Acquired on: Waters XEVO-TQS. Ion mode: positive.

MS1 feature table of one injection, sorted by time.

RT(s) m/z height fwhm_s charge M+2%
139 137.320 5.8e6 9 - -
139 136.808 5.6e6 16 - -
139 136.744 5.4e6 13 - -
139 137.384 3.2e6 13 - -
139 140.905 1.6e6 16 - -
142 422.392 2.3e6 28 - -
142 367.916 2.0e6 19 - -
146 144.555 2.2e6 32 - -
149 360.810 1.8e6 25 - -
152 360.938 1.6e6 22 - -
155 368.172 3.2e6 25 - -
155 361.002 2.8e6 19 - -
155 422.008 2.5e6 57 - -
155 146.923 1.8e6 60 - -
158 162.353 3.5e6 47 - -
158 422.072 2.9e6 63 - -
158 360.874 1.8e6 28 - -
161 157.103 2.0e6 44 - -
161 145.259 2.0e6 32 - -
168 394.930 3.6e6 70 - -
171 218.883 2.1e6 28 - -
171 337.060 2.0e6 19 - -
171 217.283 1.8e6 25 - -
177 208.000 1.7e6 25 - -
180 123.939 7.0e6 55 - -
180 124.259 6.8e6 16 - -
180 124.195 6.2e6 64 - -
180 157.039 3.8e6 35 - -
180 121.954 3.0e6 35 - -
180 156.975 2.8e6 16 - -
180 157.167 2.8e6 47 - -
180 157.231 2.6e6 41 - -
180 121.890 2.4e6 35 - -
180 144.106 1.7e6 25 - -
180 144.042 1.4e6 19 - -
184 123.875 5.8e6 52 - -
184 124.323 3.5e6 38 - -
184 123.619 3.2e6 35 - -
184 394.802 2.5e6 41 - -
184 138.985 2.0e6 28 - -
184 139.241 1.9e6 44 - -
184 183.544 1.9e6 22 - -
184 156.783 1.8e6 38 - -
184 361.258 1.8e6 44 - -
187 144.619 4.2e6 47 - -
187 145.195 3.5e6 32 - -
187 154.542 2.8e6 38 - -
187 167.410 2.1e6 25 - -
190 119.009 5.5e6 25 - -
190 179.447 4.2e6 25 - -
190 145.131 4.0e6 73 - -
190 144.747 3.7e6 32 - -
190 121.762 3.1e6 44 - -
190 394.866 2.9e6 60 - -
190 360.810 2.4e6 22 - -
190 119.650 2.3e6 22 - -
190 119.586 1.7e6 35 - -
193 134.183 4.2e6 22 - -
193 134.119 2.9e6 19 - -
193 134.055 2.7e6 22 - -
193 207.360 2.2e6 19 - -
193 155.310 2.2e6 35 - -
193 222.788 1.9e6 32 - -
196 119.137 5.0e6 44 - -
196 122.146 3.5e6 32 - -
196 164.529 3.1e6 41 - -
196 119.842 3.1e6 38 - -
196 183.736 2.7e6 35 - -
196 183.608 2.5e6 38 - -
196 117.537 2.5e6 35 - -
196 394.994 2.2e6 41 - -
196 159.856 1.7e6 35 - -
199 119.201 6.5e6 41 - -
199 119.073 6.0e6 35 - -
199 118.881 5.9e6 19 - -
199 119.265 5.2e6 13 - -
199 118.817 4.5e6 38 - -
199 118.753 4.4e6 9 - -
199 119.329 4.4e6 13 - -
199 123.683 4.4e6 28 - -
199 119.393 3.4e6 38 - -
199 395.186 3.0e6 70 - -
199 205.375 2.3e6 38 - -
199 104.860 1.9e6 13 - -
210 139.177 7.4e6 17 - -
210 138.921 6.9e6 17 - -
210 138.728 6.9e6 20 - -
210 139.241 6.8e6 17 - -
210 199.357 6.3e6 30 - -
210 97.625 6.3e6 26 - -
210 144.106 6.0e6 17 - -
210 143.786 5.9e6 23 - -
210 278.997 4.6e6 33 - -
210 154.926 4.5e6 52 - -
210 185.208 4.3e6 30 - -
210 278.677 3.3e6 42 - -
213 181.495 7.3e6 17 - -
213 321.824 7.2e6 16 - -
213 421.111 7.1e6 23 - -
213 158.575 7.1e6 20 - -
213 142.058 7.0e6 23 - -
213 138.792 7.0e6 20 - -
213 182.263 7.0e6 23 - -
213 279.125 7.0e6 23 - -
213 159.280 6.9e6 20 - -
213 139.049 6.8e6 23 - -
213 139.113 6.7e6 17 - -
213 143.978 6.6e6 20 - -
213 143.850 6.6e6 26 - -
213 144.170 6.6e6 26 - -
213 200.829 6.4e6 26 - -
213 158.511 6.3e6 17 - -
213 181.623 6.3e6 23 - -
213 141.802 6.2e6 42 - -
213 157.487 6.2e6 20 - -
213 200.765 6.1e6 30 - -
213 263.312 6.1e6 26 - -
213 182.327 6.1e6 26 - -
213 138.664 6.1e6 14 - -
213 144.234 6.1e6 26 - -
213 321.760 6.0e6 17 - -
213 141.866 6.0e6 33 - -
213 201.150 5.6e6 23 - -
213 279.061 5.6e6 33 - -
213 143.722 5.6e6 26 - -
213 138.600 5.4e6 14 - -
213 200.637 5.4e6 33 - -
213 143.914 5.4e6 30 - -
213 262.416 5.2e6 23 - -
213 99.098 5.0e6 17 - -
213 200.509 5.0e6 33 - -
213 154.798 4.9e6 42 - -
213 143.658 4.7e6 20 - -
213 154.990 4.6e6 45 - -
213 155.182 4.5e6 26 - -
213 321.952 4.4e6 17 - -
213 199.421 4.4e6 30 - -
213 315.679 4.3e6 30 - -
213 184.952 4.1e6 26 - -
213 278.869 4.0e6 30 - -
213 141.610 3.9e6 30 - -
213 159.728 3.6e6 30 - -
213 143.594 3.3e6 17 - -
213 142.250 3.3e6 33 - -
213 279.253 3.2e6 42 - -
213 278.805 3.1e6 52 - -
213 184.824 2.9e6 36 - -
216 206.719 7.4e6 49 - -
216 420.471 7.0e6 16 - -
216 421.176 6.6e6 23 - -
216 181.559 6.6e6 17 - -
216 345.254 6.6e6 19 - -
216 420.407 6.6e6 16 - -
216 200.701 6.4e6 26 - -
216 208.896 5.7e6 20 - -
216 315.871 5.4e6 19 - -
216 141.994 5.2e6 23 - -
216 323.041 5.2e6 19 - -
216 363.050 5.2e6 16 - -
216 208.960 5.1e6 42 - -
216 315.999 4.5e6 22 - -
216 362.794 4.5e6 30 - -
216 159.920 4.5e6 36 - -
216 362.922 4.3e6 30 - -
216 185.144 4.3e6 20 - -
216 160.112 4.1e6 36 - -
216 362.602 4.0e6 19 - -
216 322.144 3.8e6 17 - -
219 207.167 7.3e6 42 - -
219 201.214 7.3e6 26 - -
219 206.783 7.1e6 19 - -
219 167.474 7.1e6 45 - -
219 420.535 6.9e6 23 - -
219 204.543 6.7e6 52 - -
219 167.090 6.5e6 36 - -
219 207.232 6.3e6 20 - -
219 201.278 6.2e6 23 - -
219 167.026 5.8e6 30 - -
219 198.525 5.7e6 33 - -
219 183.864 5.4e6 52 - -
219 165.426 5.2e6 36 - -
219 142.186 5.1e6 30 - -
219 362.986 5.1e6 16 - -
219 124.131 5.1e6 45 - -
219 141.738 5.1e6 26 - -
219 155.118 5.0e6 30 - -
219 154.862 5.0e6 42 - -
219 362.858 4.6e6 30 - -
219 246.988 4.3e6 22 - -
219 155.054 4.1e6 52 - -
219 154.606 4.0e6 49 - -
219 208.576 3.7e6 39 - -
219 160.048 3.7e6 30 - -
219 322.592 3.7e6 28 - -
219 159.792 3.6e6 23 - -
219 209.280 3.5e6 61 - -
219 160.176 3.3e6 33 - -
219 155.246 3.2e6 45 - -
219 105.052 3.1e6 39 - -
219 104.988 2.9e6 52 - -
223 205.311 7.2e6 30 - -
223 167.154 6.7e6 39 - -
223 165.298 6.6e6 30 - -
223 166.706 6.4e6 30 - -
223 166.770 6.3e6 23 - -
223 141.930 5.8e6 33 - -
223 206.527 5.6e6 45 - -
223 165.362 5.4e6 55 - -
223 142.122 5.0e6 23 - -
223 184.184 4.8e6 30 - -
223 154.734 4.7e6 45 - -
223 154.670 4.5e6 39 - -
223 200.573 4.1e6 42 - -
223 119.265 3.6e6 16 - -
226 128.869 6.2e6 22 - -
226 128.741 5.9e6 19 - -
226 128.805 5.8e6 19 - -
226 129.061 5.4e6 19 - -
226 129.189 5.1e6 16 - -
229 360.234 3.0e6 16 - -
232 124.323 2.7e6 28 - -
232 361.322 1.6e6 28 - -
235 360.042 3.2e6 93 - -
235 304.604 2.3e6 22 - -
235 278.741 1.8e6 32 - -
235 305.116 1.6e6 41 - -
238 359.978 2.4e6 47 - -
238 332.835 2.0e6 19 - -
238 138.985 1.9e6 19 - -
238 161.584 1.0e6 32 - -
245 304.412 2.9e6 28 - -
245 359.850 2.1e6 25 - -
248 333.539 1.8e6 118 - -
251 359.786 1.5e6 124 - -
251 388.272 1.2e6 19 - -
251 145.259 1.2e6 25 - -
254 431.994 8.7e5 32 - -
257 333.603 1.5e6 22 - -
257 475.971 1.1e6 22 - -
261 303.900 2.7e6 99 - -
261 564.306 9.8e5 19 - -
264 422.520 1.3e6 25 - -
264 337.188 1.3e6 28 - -
264 466.369 1.2e6 35 - -
267 304.220 3.1e6 57 - -
267 394.738 3.1e6 135 - -
267 421.752 2.3e6 44 - -
267 563.986 1.1e6 19 - -
270 360.682 2.3e6 124 - -
270 333.155 2.3e6 57 - -
270 145.131 1.5e6 22 - -
270 162.289 1.5e6 22 - -
270 125.156 1.4e6 32 - -
270 359.722 1.2e6 39 - -
270 465.857 1.1e6 33 - -
273 350.055 1.9e6 22 - -
273 370.796 1.5e6 42 - -
273 395.890 1.1e6 32 - -
276 465.921 1.9e6 221 - -
276 119.265 1.6e6 42 - -
280 395.250 2.3e6 112 - -
280 395.506 1.2e6 41 - -
280 145.067 1.2e6 13 - -
280 158.127 1.1e6 20 - -
280 370.412 1.1e6 20 - -
280 139.177 9.7e5 28 - -
283 348.711 6.6e6 30 - -
283 348.967 6.5e6 16 - -
283 349.031 6.4e6 20 - -
283 348.583 6.3e6 20 - -
283 348.839 6.0e6 23 - -
283 349.159 5.7e6 20 - -
283 348.647 5.6e6 13 - -
283 348.775 5.1e6 16 - -
283 349.223 5.1e6 17 - -
283 136.040 4.5e6 26 - -
283 370.028 4.3e6 16 - -
283 369.964 4.0e6 20 - -
283 135.975 4.0e6 30 - -
283 395.058 3.9e6 39 - -
283 349.287 3.9e6 16 - -
283 136.232 3.8e6 36 - -
283 394.930 3.3e6 26 - -
283 369.708 3.2e6 20 - -
283 394.866 3.2e6 42 - -
283 370.092 3.2e6 19 - -
283 369.580 3.0e6 23 - -
283 349.415 2.9e6 20 - -
283 422.008 2.9e6 20 - -
283 395.186 2.8e6 106 - -
283 369.644 2.7e6 23 - -
283 422.072 2.6e6 77 - -
283 421.880 2.2e6 87 - -
283 421.688 2.1e6 42 - -
283 395.442 2.1e6 49 - -
283 370.220 2.1e6 26 - -
283 361.194 2.0e6 96 - -
283 332.899 1.8e6 87 - -
283 349.543 1.4e6 30 - -
283 135.591 1.3e6 33 - -
283 157.871 1.3e6 33 - -
283 492.870 1.3e6 23 - -
283 371.116 1.3e6 22 - -
286 135.847 4.4e6 23 - -
286 136.168 3.4e6 33 - -
286 394.994 3.4e6 42 - -
286 349.351 3.3e6 26 - -
286 395.314 3.2e6 30 - -
286 369.900 2.7e6 23 - -
286 136.360 2.1e6 52 - -
286 161.649 1.9e6 80 - -
286 422.392 1.8e6 132 - -
286 369.516 1.6e6 20 - -
286 331.683 1.3e6 30 - -
286 118.945 1.3e6 23 - -
286 370.924 1.2e6 20 - -
286 395.634 1.1e6 32 - -
286 493.318 9.1e5 26 - -
286 119.393 8.7e5 19 - -
289 124.067 6.1e6 30 - -
289 123.875 6.0e6 30 - -
289 123.939 5.3e6 33 - -
289 136.104 4.9e6 26 - -
289 135.911 4.2e6 26 - -
289 183.032 3.9e6 20 - -
289 136.296 3.5e6 17 - -
289 182.904 3.0e6 23 - -
289 135.719 2.9e6 33 - -
289 421.944 2.4e6 145 - -
289 124.387 2.4e6 36 - -
289 164.529 2.4e6 30 - -
289 360.810 2.2e6 30 - -
289 167.026 1.9e6 23 - -
293 124.131 7.0e6 26 - -
293 164.786 6.7e6 20 - -
293 123.747 6.3e6 26 - -
293 164.850 6.3e6 33 - -
293 165.234 5.9e6 36 - -
293 123.811 5.3e6 23 - -
293 124.259 5.2e6 33 - -
293 165.298 4.6e6 26 - -
293 164.658 4.3e6 33 - -
293 123.619 4.0e6 30 - -
293 164.593 3.6e6 26 - -
293 123.683 3.5e6 33 - -
293 360.106 2.9e6 112 - -
293 344.998 2.5e6 14 - -
293 360.938 2.4e6 39 - -
293 135.655 2.4e6 39 - -
293 360.490 2.3e6 90 - -
293 166.258 2.3e6 42 - -
293 125.220 2.2e6 42 - -
293 182.840 2.2e6 26 - -
293 344.678 2.1e6 20 - -
293 422.200 2.1e6 58 - -
293 125.028 2.0e6 23 - -
293 167.090 2.0e6 26 - -
293 183.352 2.0e6 23 - -
293 165.426 1.9e6 36 - -
293 182.776 1.9e6 30 - -
293 166.002 1.8e6 33 - -
293 141.866 1.7e6 26 - -
293 345.062 1.7e6 26 - -
293 165.810 1.7e6 17 - -
293 166.130 1.6e6 26 - -
293 165.938 1.6e6 33 - -
293 142.058 1.6e6 39 - -
293 124.900 1.5e6 26 - -
293 182.712 1.5e6 33 - -
293 125.092 1.5e6 36 - -
293 421.624 1.5e6 121 - -
293 163.825 1.4e6 26 - -
293 141.994 1.4e6 39 - -
293 346.022 1.2e6 26 - -
293 124.964 1.2e6 20 - -
293 150.253 1.1e6 26 - -
293 164.145 1.1e6 30 - -
293 358.761 8.4e5 45 - -
296 164.978 7.0e6 23 - -
296 124.195 5.7e6 36 - -
296 165.170 5.6e6 30 - -
296 165.042 5.6e6 30 - -
296 164.722 5.1e6 26 - -
296 183.160 2.9e6 23 - -
296 135.783 2.9e6 39 - -
296 331.747 2.6e6 115 - -
296 183.096 2.6e6 17 - -
296 359.914 2.5e6 124 - -
296 361.130 2.4e6 20 - -
296 422.264 2.3e6 96 - -
296 166.194 1.9e6 17 - -
296 183.288 1.9e6 30 - -
296 166.066 1.8e6 36 - -
296 123.555 1.7e6 30 - -
296 344.934 1.7e6 14 - -
296 184.056 1.6e6 39 - -
296 142.250 1.5e6 26 - -
296 141.930 1.4e6 19 - -
296 158.191 1.3e6 30 - -
296 166.962 1.3e6 30 - -
